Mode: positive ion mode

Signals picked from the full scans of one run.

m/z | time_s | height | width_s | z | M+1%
113.965 | 17 | 6.6e1 | 31 | - | -
158.963 | 37 | 6.5e1 | 8 | - | -
223.988 | 42 | 3.1e2 | 3 | - | -
111.010 | 42 | 2.6e2 | 4 | - | -
112.007 | 42 | 2.5e2 | 4 | - | -
114.988 | 42 | 1.5e2 | 4 | - | -
413.880 | 42 | 1.2e2 | 3 | - | -
382.928 | 42 | 1.1e2 | 3 | - | -
224.991 | 42 | 1.1e2 | 4 | - | -
639.889 | 42 | 9.1e1 | 4 | - | -
183.966 | 42 | 9.1e1 | 3 | - | -
151.037 | 42 | 8.8e1 | 4 | - | -
299.900 | 42 | 8.2e1 | 3 | - | -
642.866 | 42 | 8.1e1 | 3 | 1 | 56
384.928 | 42 | 7.6e1 | 4 | - | -
112.968 | 42 | 7.5e1 | 5 | - | -
410.922 | 42 | 5.9e1 | 3 | - | -
269.947 | 42 | 5.4e1 | 3 | - | -
110.002 | 43 | 7.5e2 | 4 | - | -
182.963 | 43 | 3.2e2 | 4 | - | -
200.974 | 43 | 2.0e2 | 4 | - | -
213.917 | 43 | 1.7e2 | 4 | - | -
640.881 | 43 | 1.3e2 | 3 | - | -
184.963 | 43 | 1.3e2 | 3 | - | -
225.987 | 43 | 1.2e2 | 4 | - | -
268.945 | 43 | 9.5e1 | 3 | - | -
671.827 | 43 | 9.3e1 | 4 | - | -
231.924 | 43 | 8.2e1 | 4 | - | -
670.840 | 43 | 6.7e1 | 3 | - | -
270.946 | 43 | 6.6e1 | 2 | - | -
415.877 | 43 | 6.0e1 | 2 | - | -
140.962 | 43 | 2.0e2 | 4 | - | -
254.942 | 43 | 1.4e2 | 3 | - | -
128.019 | 44 | 1.2e2 | 4 | - | -
214.916 | 44 | 7.9e1 | 4 | - | -
255.940 | 44 | 7.2e1 | 3 | - | -
320.865 | 45 | 4.4e2 | 2 | - | -
510.785 | 46 | 8.1e1 | 3 | - | -
762.664 | 46 | 7.7e1 | 2 | - | -
1098.512 | 46 | 6.1e1 | 2 | - | -
1080.490 | 46 | 5.6e1 | 3 | - | -
526.754 | 47 | 5.2e2 | 3 | - | -
442.793 | 47 | 3.6e2 | 3 | - | -
610.714 | 47 | 2.0e2 | 3 | - | -
862.598 | 47 | 1.8e2 | 3 | - | -
946.561 | 47 | 1.8e2 | 3 | - | -
1116.484 | 47 | 1.8e2 | 2 | 1 | 39
864.595 | 47 | 1.6e2 | 3 | - | -
948.562 | 47 | 1.6e2 | 5 | - | -
780.633 | 47 | 1.3e2 | 2 | - | -
696.678 | 47 | 1.3e2 | 3 | - | -
1114.480 | 47 | 1.2e2 | 3 | - | -
1368.357 | 47 | 1.1e2 | 3 | - | -
1452.329 | 47 | 1.1e2 | 2 | - | -
276.873 | 47 | 9.0e1 | 3 | - | -
1031.522 | 47 | 8.8e1 | 2 | - | -
1081.482 | 47 | 8.6e1 | 3 | - | -
1074.497 | 47 | 6.8e1 | 2 | - | -
1167.449 | 47 | 6.5e1 | 3 | - | -
1376.351 | 47 | 6.4e1 | 3 | - | -
846.625 | 47 | 6.2e1 | 3 | - | -
1326.384 | 47 | 6.0e1 | 4 | - | -
914.577 | 47 | 5.8e1 | 3 | - | -
1184.468 | 47 | 5.8e1 | 2 | - | -
426.822 | 47 | 5.6e1 | 2 | - | -
290.844 | 47 | 3.5e3 | 4 | - | -
206.880 | 47 | 1.9e3 | 3 | - | -
542.726 | 47 | 1.8e3 | 3 | 1 | 8
458.766 | 47 | 1.4e3 | 3 | 1 | 7
292.846 | 47 | 1.3e3 | 3 | - | -
274.874 | 47 | 3.5e2 | 4 | - | -
626.689 | 47 | 3.2e2 | 3 | - | -
710.651 | 47 | 3.0e2 | 3 | - | -
794.614 | 47 | 2.9e2 | 3 | 1 | 16
528.753 | 47 | 2.6e2 | 5 | - | -
546.727 | 47 | 2.4e2 | 3 | - | -
878.574 | 47 | 2.4e2 | 3 | - | -
962.536 | 47 | 2.3e2 | 3 | - | -
964.533 | 47 | 2.3e2 | 3 | 1 | 29
880.570 | 47 | 2.3e2 | 2 | - | -
778.639 | 47 | 2.1e2 | 3 | - | -
1048.495 | 47 | 2.0e2 | 4 | 1 | 39
694.679 | 47 | 1.9e2 | 3 | - | -
294.847 | 47 | 1.6e2 | 3 | - | -
1032.519 | 47 | 1.6e2 | 3 | - | -
1046.496 | 47 | 1.6e2 | 3 | - | -
1132.454 | 47 | 1.6e2 | 3 | - | -
444.794 | 47 | 1.5e2 | 3 | - | -
190.914 | 47 | 1.4e2 | 2 | - | -
1130.456 | 47 | 1.3e2 | 3 | - | -
462.763 | 47 | 1.3e2 | 3 | - | -
1284.406 | 47 | 1.2e2 | 3 | 1 | 44
1040.501 | 47 | 1.1e2 | 3 | - | -
955.539 | 47 | 9.9e1 | 3 | 1 | 78
1123.463 | 47 | 9.2e1 | 2 | - | -
1034.521 | 47 | 9.0e1 | 2 | - | -
1208.427 | 47 | 8.5e1 | 4 | - | -
210.885 | 47 | 8.3e1 | 3 | - | -
1125.468 | 47 | 7.7e1 | 2 | - | -
1536.294 | 47 | 7.7e1 | 3 | - | -
714.648 | 47 | 7.7e1 | 3 | - | -
798.608 | 47 | 7.6e1 | 4 | - | -
1450.324 | 47 | 7.3e1 | 3 | - | -
930.584 | 47 | 7.3e1 | 2 | - | -
1382.346 | 47 | 7.2e1 | 4 | - | -
1292.384 | 47 | 7.0e1 | 2 | - | -
1092.465 | 47 | 6.5e1 | 3 | - | -
1620.243 | 47 | 5.9e1 | 2 | - | -
1251.414 | 47 | 5.8e1 | 2 | - | -
1000.532 | 47 | 5.6e1 | 3 | - | -
594.745 | 47 | 5.5e1 | 3 | - | -
921.554 | 47 | 5.5e1 | 3 | - | -
122.922 | 48 | 1.2e3 | 4 | - | -
208.885 | 48 | 6.5e2 | 3 | - | -
374.806 | 48 | 2.9e2 | 3 | - | -
124.924 | 48 | 2.7e2 | 3 | - | -
291.852 | 48 | 2.1e2 | 3 | - | -
632.655 | 48 | 1.4e2 | 3 | - | -
207.894 | 48 | 8.9e1 | 3 | - | -
884.531 | 48 | 7.1e1 | 3 | - | -
630.688 | 48 | 6.7e1 | 3 | - | -
970.494 | 48 | 6.2e1 | 2 | - | -
922.540 | 48 | 5.9e1 | 3 | - | -
212.850 | 49 | 4.4e2 | 2 | - | -
214.849 | 49 | 1.3e2 | 3 | - | -
718.629 | 49 | 1.3e2 | 2 | - | -
175.118 | 49 | 1.1e2 | 2 | - | -
756.577 | 49 | 9.9e1 | 3 | - | -
448.756 | 49 | 7.3e1 | 3 | - | -
446.759 | 50 | 2.4e2 | 2 | - | -
174.895 | 50 | 2.2e2 | 3 | - | -
184.073 | 50 | 2.0e2 | 2 | - | -
310.827 | 50 | 1.9e2 | 2 | - | -
105.110 | 50 | 9.5e1 | 3 | - | -
544.735 | 50 | 9.4e1 | 2 | - | -
104.104 | 50 | 5.1e2 | 5 | - | -
130.049 | 51 | 3.3e2 | 4 | 1 | 12
258.107 | 51 | 1.7e2 | 4 | - | -
186.018 | 51 | 8.8e1 | 3 | - | -
148.058 | 51 | 5.1e2 | 3 | 1 | 12
104.070 | 51 | 1.1e2 | 2 | - | -
102.056 | 51 | 1.0e2 | 3 | - | -
147.076 | 52 | 1.5e2 | 5 | - | -
215.020 | 52 | 9.4e1 | 3 | - | -
118.086 | 52 | 6.5e1 | 3 | - | -
219.028 | 53 | 1.3e2 | 6 | - | -
455.114 | 54 | 4.2e2 | 3 | - | -
138.054 | 54 | 3.1e2 | 3 | - | -
293.062 | 55 | 5.4e2 | 3 | - | -
263.016 | 55 | 4.4e2 | 6 | - | -
116.069 | 55 | 2.8e2 | 3 | - | -
264.023 | 56 | 5.4e1 | 3 | - | -
382.077 | 56 | 8.6e2 | 4 | - | -
383.077 | 56 | 6.6e2 | 4 | - | -
723.193 | 56 | 3.9e2 | 4 | - | -
544.131 | 56 | 2.3e2 | 4 | - | -
705.181 | 56 | 1.9e2 | 2 | 1 | 41
490.176 | 56 | 1.7e2 | 3 | - | -
885.248 | 56 | 9.7e1 | 2 | - | -
163.060 | 56 | 9.3e1 | 4 | - | -
441.097 | 56 | 8.0e1 | 3 | - | -
476.162 | 56 | 6.3e1 | 5 | - | -
543.130 | 57 | 9.3e2 | 3 | 1 | 15
325.110 | 57 | 5.7e2 | 2 | - | -
335.063 | 57 | 3.8e2 | 2 | - | -
145.050 | 57 | 1.8e2 | 3 | - | -
712.194 | 57 | 1.3e2 | 3 | - | -
783.211 | 57 | 1.1e2 | 3 | - | -
123.055 | 57 | 1.1e2 | 2 | - | -
883.254 | 57 | 8.2e1 | 3 | 2 | 65
558.081 | 57 | 7.5e1 | 4 | - | -
1032.296 | 57 | 6.9e1 | 2 | - | -
348.068 | 57 | 7.2e2 | 2 | 1 | 17
276.119 | 57 | 2.2e2 | 3 | - | -
738.151 | 57 | 2.2e2 | 4 | 1 | 61
576.098 | 57 | 1.2e2 | 3 | - | -
261.040 | 57 | 1.0e2 | 4 | - | -
541.134 | 57 | 1.0e2 | 3 | 2 | 46
277.106 | 57 | 9.9e1 | 2 | - | -
685.234 | 57 | 8.5e1 | 3 | - | -
366.113 | 57 | 7.8e1 | 4 | - | -
275.992 | 57 | 7.3e1 | 7 | - | -
690.184 | 57 | 5.6e1 | 3 | - | -
396.034 | 58 | 1.1e2 | 6 | 1 | 32
837.125 | 58 | 7.0e1 | 3 | - | -
836.124 | 58 | 6.7e1 | 4 | - | -
414.044 | 58 | 5.8e1 | 3 | - | -
118.086 | 61 | 6.4e1 | 5 | - | -
277.968 | 67 | 7.0e1 | 5 | - | -
118.087 | 78 | 9.7e1 | 4 | 1 | 5
484.116 | 78 | 8.2e1 | 3 | - | -
348.066 | 79 | 7.5e2 | 4 | - | -
146.093 | 79 | 6.5e1 | 2 | - | -
217.130 | 79 | 5.6e1 | 2 | - | -
185.008 | 81 | 8.1e1 | 7 | - | -
133.032 | 86 | 6.4e1 | 5 | 1 | 11
150.059 | 87 | 9.2e1 | 6 | - | -
169.013 | 89 | 2.5e2 | 3 | - | -
227.015 | 89 | 1.8e2 | 3 | - | -
242.991 | 89 | 1.7e2 | 3 | - | -
125.024 | 89 | 6.7e1 | 3 | - | -
143.034 | 89 | 6.5e1 | 3 | - | -
113.025 | 89 | 8.3e1 | 3 | - | -
141.018 | 89 | 6.4e1 | 3 | - | -
222.062 | 89 | 5.4e1 | 5 | - | -
337.087 | 90 | 1.2e2 | 3 | 2 | 31
393.982 | 90 | 2.0e2 | 3 | - | -
437.973 | 90 | 1.7e2 | 3 | - | -
139.005 | 90 | 1.3e2 | 4 | - | -
438.980 | 90 | 1.1e2 | 4 | - | -
111.008 | 90 | 6.3e1 | 3 | - | -
129.018 | 91 | 1.5e2 | 3 | - | -
215.017 | 91 | 8.8e1 | 4 | - | -
229.155 | 91 | 6.3e1 | 4 | - | -
141.960 | 98 | 5.9e1 | 7 | - | -
141.961 | 100 | 7.3e1 | 14 | - | -
123.044 | 105 | 2.4e2 | 8 | - | -
165.054 | 105 | 2.0e2 | 9 | - | -
643.176 | 109 | 6.3e1 | 4 | - | -
322.083 | 110 | 1.8e2 | 3 | 2 | 26
330.056 | 110 | 7.6e1 | 4 | - | -
113.035 | 112 | 5.4e1 | 3 | - | -
613.155 | 113 | 2.4e2 | 3 | 1 | 34
123.046 | 113 | 5.8e1 | 4 | - | -
182.080 | 114 | 4.4e2 | 3 | 1 | 15
307.078 | 114 | 3.6e2 | 3 | 2 | 28
165.054 | 114 | 3.0e2 | 3 | 1 | 14
136.075 | 114 | 1.7e2 | 4 | - | -
308.084 | 114 | 8.8e1 | 3 | - | -
355.075 | 114 | 8.1e1 | 3 | - | -
147.046 | 114 | 6.1e1 | 2 | - | -
101.022 | 114 | 1.3e2 | 4 | - | -
484.118 | 114 | 1.1e2 | 4 | - | -
407.997 | 114 | 8.3e1 | 2 | - | -
346.056 | 115 | 1.0e2 | 4 | - | -
132.100 | 118 | 3.3e2 | 2 | - | -
348.071 | 118 | 1.9e2 | 3 | - | -
268.100 | 119 | 1.0e3 | 3 | - | -
269.108 | 120 | 2.5e2 | 3 | - | -
136.062 | 120 | 2.3e2 | 3 | - | -
141.960 | 120 | 5.3e1 | 40 | - | -
132.100 | 123 | 4.1e2 | 4 | 1 | 11
152.056 | 124 | 8.1e1 | 3 | - | -
346.113 | 128 | 7.2e1 | 3 | - | -
229.155 | 131 | 9.6e1 | 3 | - | -
113.965 | 139 | 6.4e1 | 95 | - | -
130.967 | 139 | 5.6e1 | 27 | - | -
120.077 | 154 | 5.6e2 | 3 | - | -
167.090 | 154 | 1.2e2 | 3 | 1 | 13
121.084 | 154 | 9.1e1 | 3 | - | -
281.146 | 162 | 5.3e1 | 3 | - | -
220.119 | 163 | 2.4e2 | 3 | - | -
404.150 | 164 | 6.8e1 | 3 | - | -
219.051 | 168 | 5.5e1 | 2 | - | -
474.173 | 177 | 3.1e2 | 3 | - | -
474.170 | 178 | 2.2e2 | 4 | - | -
448.193 | 190 | 3.1e2 | 4 | 1 | 25
188.069 | 193 | 4.0e2 | 4 | - | -
205.098 | 193 | 1.4e2 | 2 | - | -
561.240 | 197 | 1.6e2 | 3 | - | -
231.172 | 202 | 6.8e1 | 3 | - | -
347.127 | 214 | 6.9e1 | 4 | - | -
113.967 | 215 | 5.4e1 | 3 | - | -
693.077 | 217 | 6.3e1 | 3 | - | -
581.148 | 218 | 1.1e3 | 3 | 1 | 33
438.193 | 219 | 6.0e1 | 5 | - | -
177.057 | 220 | 6.3e1 | 3 | 1 | 18
467.115 | 221 | 5.5e1 | 3 | - | -
449.111 | 222 | 5.5e1 | 4 | 1 | 35
595.155 | 228 | 7.4e1 | 3 | 1 | 34
1183.280 | 228 | 5.5e1 | 3 | - | -
582.152 | 229 | 2.8e3 | 3 | 1 | 30
603.132 | 229 | 2.1e2 | 3 | 1 | 31
613.143 | 229 | 1.4e2 | 4 | - | -
1214.208 | 229 | 8.4e1 | 2 | 1 | 110
1162.295 | 229 | 7.8e1 | 2 | - | -
607.599 | 229 | 7.4e1 | 3 | 2 | 101
634.059 | 229 | 6.7e1 | 3 | - | -
585.172 | 229 | 5.9e1 | 4 | - | -
597.139 | 229 | 5.7e1 | 3 | 1 | 38
580.139 | 229 | 1.6e2 | 3 | - | -
563.137 | 229 | 1.5e2 | 3 | - | -
579.133 | 229 | 9.3e1 | 3 | - | -
408.176 | 232 | 1.2e2 | 3 | - | -
409.184 | 233 | 6.4e1 | 3 | 1 | 30
565.152 | 234 | 1.2e3 | 3 | 1 | 32
587.137 | 234 | 6.0e1 | 3 | - | -
723.098 | 235 | 6.7e1 | 3 | - | -
664.069 | 236 | 1.9e2 | 3 | - | -
1274.228 | 236 | 1.0e2 | 3 | 1 | 91
1221.313 | 236 | 8.2e1 | 2 | 1 | 49
612.164 | 237 | 2.4e3 | 3 | 1 | 32
449.109 | 237 | 2.2e2 | 3 | - | -
633.145 | 237 | 1.9e2 | 4 | 1 | 31
610.151 | 237 | 1.8e2 | 3 | - | -
665.077 | 237 | 1.4e2 | 3 | 1 | 33
643.150 | 237 | 1.3e2 | 3 | 1 | 34
609.143 | 237 | 8.0e1 | 3 | - | -
337.054 | 243 | 6.2e1 | 5 | - | -
1182.213 | 245 | 1.4e2 | 3 | 1 | 105
1151.288 | 245 | 1.3e2 | 2 | 1 | 61
618.064 | 245 | 9.2e1 | 4 | - | -
1130.313 | 245 | 8.9e1 | 2 | 1 | 38
664.072 | 245 | 6.7e1 | 5 | - | -
1747.359 | 245 | 5.4e1 | 2 | - | -
566.155 | 245 | 3.5e3 | 3 | 1 | 31
547.141 | 245 | 3.2e2 | 3 | 1 | 28
587.137 | 245 | 2.9e2 | 3 | 1 | 27
592.111 | 245 | 7.9e1 | 3 | 2 | 50
619.075 | 245 | 7.5e1 | 3 | - | -
437.992 | 247 | 1.1e2 | 4 | - | -
925.206 | 247 | 5.5e1 | 3 | - | -
339.059 | 247 | 1.8e3 | 2 | - | -
340.073 | 247 | 5.3e2 | 3 | 1 | 25
730.046 | 247 | 1.6e2 | 3 | 1 | 47
434.014 | 247 | 7.0e1 | 3 | - | -
449.102 | 248 | 1.5e3 | 3 | 1 | 27
448.101 | 248 | 7.2e1 | 3 | - | -
587.137 | 251 | 5.7e1 | 5 | - | -
595.164 | 254 | 1.2e3 | 3 | 1 | 33
236.181 | 256 | 3.3e2 | 3 | - | -
595.155 | 258 | 5.7e3 | 3 | - | -
596.168 | 258 | 2.2e3 | 3 | 1 | 30
433.113 | 258 | 2.3e2 | 3 | - | -
649.084 | 258 | 1.3e2 | 3 | 1 | 39
1242.228 | 259 | 9.2e1 | 4 | - | -
1211.293 | 259 | 5.5e1 | 3 | - | -
617.143 | 259 | 1.9e2 | 4 | - | -
480.221 | 261 | 3.1e2 | 3 | 1 | 31
757.196 | 264 | 2.3e3 | 3 | 1 | 43
779.174 | 264 | 7.5e1 | 5 | - | -
787.209 | 266 | 3.8e3 | 3 | 1 | 38
482.238 | 266 | 2.4e2 | 3 | 1 | 25
809.184 | 266 | 7.0e1 | 3 | - | -
841.130 | 266 | 5.6e1 | 4 | 1 | 60
840.124 | 266 | 5.5e1 | 4 | - | -
647.158 | 266 | 1.8e2 | 4 | - | -
463.122 | 266 | 1.5e2 | 3 | - | -
678.087 | 266 | 1.5e2 | 3 | - | -
679.097 | 266 | 1.1e2 | 3 | - | -
1302.256 | 266 | 5.6e1 | 3 | - | -
625.169 | 267 | 5.7e3 | 4 | 1 | 44
480.223 | 269 | 2.5e2 | 3 | 1 | 22
482.238 | 271 | 1.6e2 | 3 | - | -
130.969 | 272 | 5.5e1 | 8 | - | -
683.145 | 273 | 4.6e2 | 3 | 1 | 36
595.166 | 273 | 1.1e2 | 5 | - | -
433.112 | 274 | 2.1e2 | 3 | - | -
347.168 | 278 | 7.4e1 | 2 | - | -
341.143 | 280 | 7.7e1 | 4 | - | -
503.189 | 280 | 3.3e2 | 3 | 1 | 29
311.130 | 280 | 1.0e2 | 3 | - | -
339.072 | 281 | 2.0e2 | 3 | - | -
757.198 | 281 | 1.4e2 | 3 | - | -
543.187 | 281 | 9.7e1 | 3 | - | -
520.196 | 281 | 7.8e1 | 3 | - | -
323.131 | 281 | 7.8e1 | 3 | - | -
787.203 | 282 | 1.0e2 | 3 | 1 | 36
147.045 | 283 | 6.9e1 | 3 | - | -
463.123 | 284 | 1.6e2 | 3 | - | -
449.107 | 285 | 1.7e2 | 3 | - | -
339.074 | 287 | 8.7e1 | 4 | - | -
321.064 | 288 | 5.3e1 | 4 | - | -
823.204 | 291 | 1.4e2 | 3 | - | -
801.223 | 292 | 6.1e3 | 3 | 1 | 38
855.139 | 292 | 9.0e1 | 3 | - | -
741.200 | 293 | 1.4e3 | 4 | 1 | 40
331.081 | 293 | 4.3e2 | 3 | 1 | 21
493.132 | 293 | 4.3e2 | 4 | 1 | 26
771.212 | 293 | 5.9e3 | 4 | 1 | 38
177.056 | 293 | 8.8e1 | 5 | - | -
793.195 | 294 | 1.4e2 | 4 | - | -
825.134 | 294 | 9.9e1 | 3 | 1 | 43
794.187 | 294 | 7.7e1 | 4 | - | -
347.072 | 295 | 8.3e1 | 4 | - | -
385.128 | 295 | 6.0e1 | 4 | - | -
655.187 | 296 | 2.2e2 | 3 | - | -
347.078 | 296 | 7.8e1 | 6 | - | -
515.155 | 298 | 1.3e2 | 3 | 1 | 32
182.192 | 299 | 7.1e1 | 3 | 1 | 14
639.191 | 303 | 6.7e2 | 3 | 1 | 31
577.154 | 306 | 1.4e2 | 3 | 1 | 33
128.953 | 306 | 5.5e1 | 14 | - | -
347.079 | 306 | 5.3e1 | 3 | - | -
626.182 | 308 | 6.0e1 | 4 | - | -
741.200 | 308 | 1.5e2 | 5 | 1 | 43
317.031 | 308 | 5.8e1 | 4 | - | -
741.209 | 309 | 1.3e2 | 4 | 1 | 48
801.218 | 310 | 1.1e2 | 3 | 1 | 42
771.212 | 311 | 2.1e2 | 4 | 1 | 49
158.963 | 314 | 1.1e2 | 70 | - | -
353.087 | 316 | 2.1e2 | 6 | 1 | 19
859.192 | 317 | 3.6e2 | 3 | 1 | 44
331.084 | 318 | 6.5e1 | 5 | - | -
493.124 | 319 | 3.4e3 | 4 | 1 | 33
985.263 | 319 | 3.9e2 | 3 | 1 | 56
1038.169 | 319 | 9.9e1 | 4 | - | -
588.078 | 319 | 6.5e1 | 3 | - | -
592.050 | 319 | 5.4e1 | 3 | 1 | 45
492.125 | 319 | 8.2e1 | 4 | - | -
